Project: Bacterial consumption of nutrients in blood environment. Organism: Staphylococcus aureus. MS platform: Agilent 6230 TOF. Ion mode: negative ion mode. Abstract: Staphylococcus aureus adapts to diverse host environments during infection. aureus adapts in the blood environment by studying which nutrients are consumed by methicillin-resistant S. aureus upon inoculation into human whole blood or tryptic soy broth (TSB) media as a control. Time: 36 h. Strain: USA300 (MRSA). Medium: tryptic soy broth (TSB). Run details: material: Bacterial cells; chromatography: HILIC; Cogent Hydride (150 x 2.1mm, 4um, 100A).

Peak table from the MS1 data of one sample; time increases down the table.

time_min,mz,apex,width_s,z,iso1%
22.41,222.883,1.1e4,32,-,-
22.41,232.915,9.8e3,48,-,-
22.43,224.881,6.8e3,55,-,-
22.46,290.869,6.4e3,69,-,-
22.54,90.130,1.3e4,14,-,-
22.54,239.829,6.5e3,24,-,-
22.59,222.882,1.0e4,45,-,-
22.61,220.950,7.6e3,8,-,-
22.61,252.981,6.2e3,61,-,-
22.61,241.825,6.1e3,25,-,-
22.63,170.865,1.7e4,68,-,-
22.71,239.832,6.0e3,19,-,-
22.83,168.951,8.2e3,40,-,-
22.88,220.959,8.7e3,22,-,-
22.89,1021.639,9.3e3,9,-,-
22.89,168.948,8.1e3,75,-,-
22.93,1038.000,8.1e3,24,-,-
23.01,90.132,1.3e4,11,-,-
23.09,286.862,8.7e3,54,-,-
23.11,172.859,1.2e4,11,-,-
23.14,296.905,1.2e4,23,-,-
23.14,298.904,7.2e3,50,-,-
23.16,212.962,7.7e3,20,-,-
23.18,1022.795,6.5e3,7,-,-
23.23,192.942,6.6e3,9,-,-
23.29,236.962,1.1e4,28,-,-
23.34,1038.001,8.5e3,30,-,-
23.38,168.951,6.4e3,6,-,-
23.43,212.960,6.7e3,11,-,-
23.53,209.970,2.3e4,78,-,-
23.59,111.863,9.6e3,10,-,-
23.63,209.933,1.2e4,6,-,-
23.66,90.132,1.3e4,23,-,-
23.79,192.942,6.7e3,15,-,-
23.81,232.915,7.0e3,18,-,-
